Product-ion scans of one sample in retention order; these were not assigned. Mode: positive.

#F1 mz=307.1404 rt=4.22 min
masses = { 155.0347, 173.0455, 191.0565, 209.0664, 210.0691, 227.0764 };
heights = { 76, 151, 336, 1000, 91, 107 };

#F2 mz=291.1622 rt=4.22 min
masses = { 173.0632, 175.0774, 191.0576, 193.0885, 194.0903, 195.0845, 209.0657, 231.1020, 245.1231, 273.1573 };
heights = { 42, 102, 113, 1000, 274, 162, 195, 64, 42, 117 };

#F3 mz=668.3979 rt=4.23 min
masses = { 89.0547, 133.0822, 166.0861, 177.1091, 188.0984, 221.1354, 232.1237, 283.1726, 659.3857, 668.3922 };
heights = { 173, 1000, 244, 792, 163, 401, 195, 156, 152, 153 };

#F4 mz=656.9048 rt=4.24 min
masses = { 89.0543, 133.0823, 134.0851, 177.1100, 199.1210, 221.1354, 265.1610, 283.1738, 309.1885, 337.1013 };
heights = { 173, 1000, 71, 610, 115, 313, 67, 216, 83, 117 };

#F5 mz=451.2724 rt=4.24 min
masses = { 87.0384, 89.0563, 133.0813, 134.0850, 152.0557, 155.0991, 177.1100, 188.1034, 233.0749, 283.1724 };
heights = { 142, 272, 1000, 138, 139, 143, 908, 130, 151, 166 };

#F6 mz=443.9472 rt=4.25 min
masses = { 89.0552, 133.0811, 177.1101, 195.1180, 210.1053, 221.1333, 233.0758, 234.0751, 267.0483, 331.0498 };
heights = { 224, 433, 254, 76, 78, 91, 1000, 98, 80, 79 };

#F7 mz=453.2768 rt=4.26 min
masses = { 89.0555, 102.0619, 133.0816, 149.0561, 177.1089, 178.1132, 221.1335, 239.1432, 451.2701, 453.2827 };
heights = { 355, 108, 1000, 128, 601, 125, 130, 147, 122, 136 };

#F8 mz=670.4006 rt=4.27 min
masses = { 89.0545, 133.0821, 175.0920, 177.1094, 181.0480, 210.1075, 221.1375, 283.1705, 331.1447, 667.8912 };
heights = { 327, 1000, 187, 754, 539, 133, 134, 213, 164, 212 };

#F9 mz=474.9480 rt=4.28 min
masses = { 87.0387, 89.0542, 131.0678, 133.0833, 144.0694, 175.0928, 177.1084, 178.1132, 221.1367, 283.1702 };
heights = { 82, 356, 75, 1000, 71, 73, 464, 77, 219, 153 };

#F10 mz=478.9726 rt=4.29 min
masses = { 89.0547, 124.0751, 131.0654, 133.0820, 144.0725, 166.0862, 177.1080, 221.1351, 283.1727, 426.1773 };
heights = { 200, 124, 110, 1000, 131, 106, 784, 216, 181, 135 };

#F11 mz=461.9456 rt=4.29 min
masses = { 89.0545, 133.0815, 144.0710, 153.0839, 177.1069, 189.0916, 233.0782, 239.1381, 249.1488, 283.1727 };
heights = { 304, 1000, 141, 161, 207, 143, 208, 127, 152, 134 };

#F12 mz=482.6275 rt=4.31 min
masses = { 89.0547, 124.0747, 131.0653, 133.0816, 144.0731, 177.1086, 221.1356, 239.1448, 283.1711, 426.1735 };
heights = { 248, 77, 85, 1000, 99, 816, 95, 79, 117, 135 };

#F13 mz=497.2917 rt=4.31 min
masses = { 89.0540, 124.0777, 133.0812, 144.0725, 166.0865, 177.1092, 188.1005, 221.1341, 239.1448, 283.1714 };
heights = { 308, 129, 1000, 135, 146, 656, 143, 242, 110, 261 };

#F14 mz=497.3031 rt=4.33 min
masses = { 80.0493, 89.0550, 102.0628, 133.0820, 134.0848, 177.1085, 221.1393, 239.1462, 283.1722, 289.1029 };
heights = { 78, 306, 87, 1000, 91, 658, 99, 103, 122, 102 };

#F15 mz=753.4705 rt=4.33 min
masses = { 133.0824, 177.1096, 188.0999, 221.1356, 265.1607, 283.1690, 744.9533, 745.4526, 747.4347, 753.4708 };
heights = { 1000, 717, 177, 363, 152, 108, 155, 159, 143, 331 };

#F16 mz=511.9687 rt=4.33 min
masses = { 89.0548, 133.0820, 144.0726, 166.0864, 175.0923, 177.1092, 188.0997, 221.1349, 283.1737, 481.2605 };
heights = { 216, 1000, 117, 89, 86, 553, 123, 147, 186, 81 };

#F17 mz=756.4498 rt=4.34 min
masses = { 89.0567, 133.0823, 166.0894, 177.1085, 188.0999, 221.1349, 283.1746, 753.4679, 753.9738, 756.4481 };
heights = { 178, 1000, 134, 958, 265, 197, 175, 232, 326, 375 };

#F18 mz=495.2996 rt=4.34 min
masses = { 89.0549, 133.0825, 155.0974, 175.0911, 177.1079, 221.1350, 239.1488, 283.1696, 337.1059, 398.3403 };
heights = { 215, 1000, 79, 97, 398, 192, 84, 129, 99, 79 };

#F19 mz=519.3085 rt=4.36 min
masses = { 87.0386, 89.0549, 117.0878, 131.0675, 133.0820, 134.0862, 177.1091, 221.1344, 283.1701, 327.1976 };
heights = { 109, 192, 74, 78, 1000, 100, 592, 106, 107, 83 };

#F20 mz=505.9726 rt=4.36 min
masses = { 87.0379, 89.0556, 133.0819, 134.0882, 177.1081, 221.1350, 283.1696, 295.1470, 337.0992, 338.1083 };
heights = { 179, 550, 1000, 141, 605, 217, 116, 121, 107, 90 };

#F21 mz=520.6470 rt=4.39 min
masses = { 80.0482, 89.0565, 102.0615, 117.0880, 133.0816, 175.0918, 177.1093, 221.1333, 283.1737, 337.0972 };
heights = { 201, 158, 142, 126, 1000, 160, 445, 136, 158, 329 };

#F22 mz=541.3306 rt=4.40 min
masses = { 89.0548, 102.0639, 124.0772, 133.0817, 134.0858, 177.1084, 188.1008, 221.1355, 265.1637, 283.1722 };
heights = { 486, 159, 164, 894, 189, 1000, 163, 428, 182, 247 };

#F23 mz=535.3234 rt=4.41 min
masses = { 89.0548, 117.0865, 133.0815, 134.0851, 155.0982, 177.1087, 221.1360, 283.1721, 325.1941, 337.1001 };
heights = { 577, 210, 1000, 202, 165, 510, 249, 167, 210, 364 };

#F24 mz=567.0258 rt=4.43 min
masses = { 89.0546, 124.0765, 133.0819, 166.0890, 177.1082, 210.1129, 221.1338, 239.1458, 283.1716, 337.1030 };
heights = { 372, 107, 1000, 78, 609, 86, 142, 86, 166, 122 };

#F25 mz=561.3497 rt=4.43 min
masses = { 87.0411, 89.0536, 102.0634, 117.0856, 133.0821, 146.0906, 177.1078, 221.1348, 283.1712, 337.1016 };
heights = { 93, 216, 113, 68, 1000, 83, 399, 101, 84, 92 };

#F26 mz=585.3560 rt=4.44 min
masses = { 89.0553, 124.0770, 133.0824, 144.0729, 166.0876, 177.1087, 188.1002, 199.1225, 221.1352, 283.1719 };
heights = { 227, 105, 1000, 106, 139, 750, 165, 132, 249, 172 };

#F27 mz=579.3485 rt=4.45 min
masses = { 89.0553, 102.0642, 131.0673, 133.0824, 134.0845, 155.0946, 177.1092, 221.1362, 267.1583, 337.1024 };
heights = { 346, 147, 119, 1000, 129, 95, 514, 161, 115, 169 };

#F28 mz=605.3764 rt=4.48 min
masses = { 89.0552, 124.0759, 133.0821, 155.0958, 175.0910, 177.1098, 221.1359, 283.1723, 337.1017, 365.1344 };
heights = { 335, 125, 1000, 136, 96, 625, 221, 158, 95, 206 };

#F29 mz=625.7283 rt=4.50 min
masses = { 89.0553, 124.0761, 133.0820, 155.0958, 166.0869, 177.1087, 188.1006, 199.1220, 221.1365, 283.1697 };
heights = { 290, 108, 1000, 113, 124, 782, 96, 155, 317, 148 };

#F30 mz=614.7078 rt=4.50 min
masses = { 89.0557, 115.0693, 133.0829, 144.0724, 175.0932, 177.1090, 210.1136, 221.1366, 283.1726, 337.0981 };
heights = { 331, 104, 947, 109, 139, 1000, 132, 353, 172, 130 };

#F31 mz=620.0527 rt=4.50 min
masses = { 89.0551, 133.0832, 134.0848, 166.0872, 177.1086, 221.1385, 265.1632, 283.1717, 337.1005, 365.1313 };
heights = { 314, 1000, 74, 129, 879, 180, 89, 183, 119, 131 };

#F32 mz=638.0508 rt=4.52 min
masses = { 89.0538, 131.0673, 133.0822, 146.0879, 155.0946, 177.1082, 221.1334, 265.1614, 283.1707, 337.1017 };
heights = { 309, 79, 1000, 76, 120, 540, 257, 106, 124, 105 };

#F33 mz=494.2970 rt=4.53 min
masses = { 89.0542, 102.0631, 133.0822, 177.1087, 221.1361, 283.1714, 396.3237, 414.3331, 415.3383, 494.2899 };
heights = { 268, 116, 1000, 318, 134, 116, 106, 297, 108, 162 };

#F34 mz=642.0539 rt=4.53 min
masses = { 89.0552, 133.0815, 166.0857, 175.0925, 177.1087, 199.1236, 221.1351, 265.1600, 283.1742, 325.1939 };
heights = { 401, 1000, 216, 189, 677, 106, 361, 143, 133, 127 };

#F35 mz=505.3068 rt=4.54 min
masses = { 89.0554, 102.0626, 124.0776, 133.0822, 144.0746, 177.1080, 221.1358, 239.1474, 265.1615, 283.1706 };
heights = { 390, 80, 136, 1000, 99, 575, 171, 79, 84, 100 };

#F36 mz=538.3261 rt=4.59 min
masses = { 87.0386, 89.0554, 102.0621, 124.0773, 133.0817, 146.0889, 155.0941, 177.1084, 221.1367, 283.1731 };
heights = { 81, 188, 176, 100, 1000, 76, 105, 521, 122, 124 };

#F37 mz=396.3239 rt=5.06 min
masses = { 98.0926, 105.0682, 106.0343, 153.0831, 157.0985, 164.1399, 166.1528, 223.0870, 367.2825, 396.3238 };
heights = { 55, 38, 43, 42, 37, 71, 44, 45, 58, 1000 };

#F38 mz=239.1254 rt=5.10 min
masses = { 91.0480, 100.0315, 105.0286, 105.0647, 109.0185, 133.0295, 137.0947, 209.0717, 217.0307, 226.9922 };
heights = { 85, 96, 1000, 107, 120, 66, 86, 64, 73, 59 };

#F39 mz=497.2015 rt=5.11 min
masses = { 135.0756, 185.1267, 199.1077, 235.1299, 259.0904, 261.1066, 262.1135, 377.1538, 378.1703, 437.1802 };
heights = { 66, 91, 107, 97, 617, 1000, 121, 79, 69, 134 };

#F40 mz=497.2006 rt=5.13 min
masses = { 133.0825, 157.1306, 259.0944, 260.0909, 261.1067, 262.1135, 377.1534, 437.1726, 464.2792, 497.2005 };
heights = { 141, 218, 188, 161, 1000, 177, 144, 138, 153, 169 };

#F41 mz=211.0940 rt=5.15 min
masses = { 68.9953, 77.0308, 103.0289, 105.0300, 106.0328, 124.0364, 149.0563, 159.0341, 169.0709, 173.0584 };
heights = { 51, 102, 54, 1000, 230, 52, 72, 100, 54, 52 };

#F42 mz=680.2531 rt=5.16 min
masses = { 133.0814, 177.1094, 337.1016, 338.1075, 339.1080, 365.1333, 366.1373, 367.1394 };
heights = { 86, 41, 493, 122, 30, 1000, 251, 39 };

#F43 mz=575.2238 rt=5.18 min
masses = { 133.0863, 177.1086, 261.1067, 262.1128, 337.1024, 338.1063, 339.1121, 365.1332, 366.1366, 367.1346 };
heights = { 44, 39, 577, 70, 1000, 246, 37, 368, 106, 37 };

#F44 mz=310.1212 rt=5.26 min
masses = { 86.9819, 100.0205, 107.0444, 116.0113, 118.0278, 145.0998, 166.9519, 184.9625, 201.0489, 215.0216 };
heights = { 144, 79, 68, 1000, 187, 99, 728, 74, 60, 138 };

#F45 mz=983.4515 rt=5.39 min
masses = { 357.2765, 392.3135, 397.2695, 398.2719, 511.1976, 529.2125, 870.5095, 885.4839, 886.4874, 887.4907 };
heights = { 143, 100, 1000, 115, 58, 72, 61, 551, 357, 108 };

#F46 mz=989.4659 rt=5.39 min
masses = { 397.2657, 398.2711, 399.2737, 517.2214, 518.2189, 615.1705, 887.5154, 888.4793, 909.5027, 910.5114 };
heights = { 756, 308, 216, 1000, 187, 278, 199, 188, 362, 225 };

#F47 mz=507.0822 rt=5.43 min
masses = { 148.0732, 160.0730, 176.0672, 178.0838, 206.0812, 256.0013, 257.9973, 433.0815, 479.0843, 507.0809 };
heights = { 224, 248, 214, 229, 291, 1000, 484, 197, 226, 284 };

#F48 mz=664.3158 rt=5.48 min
masses = { 89.0542, 149.0539, 227.1399, 287.1561, 337.1036, 338.1035, 351.1133, 353.0969, 354.1020, 365.1392 };
heights = { 48, 49, 136, 44, 569, 70, 43, 1000, 107, 44 };

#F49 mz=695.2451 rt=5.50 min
masses = { 337.1057, 353.0979, 354.0995, 365.1339, 365.1906, 366.1352, 367.1357, 381.1092 };
heights = { 58, 908, 221, 1000, 33, 172, 43, 57 };

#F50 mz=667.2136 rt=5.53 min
masses = { 133.0813, 227.1398, 337.1022, 338.1068, 353.0968, 354.0996, 549.2271, 609.2494 };
heights = { 35, 80, 439, 78, 1000, 196, 33, 78 };

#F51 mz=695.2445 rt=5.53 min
masses = { 133.0827, 219.1178, 337.1072, 353.0974, 354.0972, 365.1348, 366.1379, 367.1351, 381.1264, 693.1701 };
heights = { 62, 73, 166, 877, 185, 1000, 309, 106, 103, 64 };

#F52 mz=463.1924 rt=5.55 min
masses = { 145.0996, 147.0727, 169.0968, 201.1601, 230.9527, 233.0755, 234.0735, 347.1097, 365.0165, 463.1931 };
heights = { 49, 40, 45, 43, 38, 152, 45, 255, 42, 1000 };

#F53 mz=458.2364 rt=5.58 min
masses = { 101.0587, 105.0275, 127.0706, 149.0564, 159.0634, 204.0925, 215.0156, 244.1516, 245.1320, 399.0676 };
heights = { 83, 213, 130, 1000, 72, 80, 124, 75, 80, 140 };

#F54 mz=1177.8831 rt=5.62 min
masses = { 339.2657, 357.2764, 358.2803, 359.2819, 375.2874, 376.2909, 749.5675 };
heights = { 32, 1000, 263, 37, 270, 87, 50 };

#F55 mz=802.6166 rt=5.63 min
masses = { 195.1335, 339.2657, 357.2761, 358.2799, 392.3137, 410.3245, 411.3275, 415.2830, 449.2484, 787.5134 };
heights = { 65, 44, 1000, 277, 78, 191, 46, 87, 41, 64 };

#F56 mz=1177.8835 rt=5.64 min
masses = { 339.2703, 357.2763, 358.2806, 359.2812, 375.2873, 376.2889, 749.5679, 767.5767 };
heights = { 33, 1000, 261, 43, 273, 79, 47, 40 };

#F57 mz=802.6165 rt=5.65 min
masses = { 339.2633, 357.2769, 358.2787, 359.2891, 392.3113, 410.3259, 411.3283, 415.2786, 431.2457, 481.2818 };
heights = { 108, 1000, 264, 111, 154, 181, 75, 143, 71, 54 };

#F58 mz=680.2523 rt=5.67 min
masses = { 133.0831, 337.1030, 338.1045, 365.1325, 366.1352, 367.1439 };
heights = { 37, 569, 70, 1000, 177, 33 };

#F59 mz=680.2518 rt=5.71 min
masses = { 133.0845, 337.1025, 338.1043, 365.1336, 366.1379, 367.1385 };
heights = { 32, 475, 102, 1000, 264, 59 };

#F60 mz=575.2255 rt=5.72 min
masses = { 133.0791, 261.1059, 337.1014, 338.1072, 365.1344, 366.1360 };
heights = { 44, 384, 1000, 160, 364, 97 };

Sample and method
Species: Homo sapiens
Instrument: maXis
Study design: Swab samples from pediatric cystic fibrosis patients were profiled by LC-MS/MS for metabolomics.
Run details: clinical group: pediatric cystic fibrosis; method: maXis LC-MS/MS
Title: Pediatric CF samples
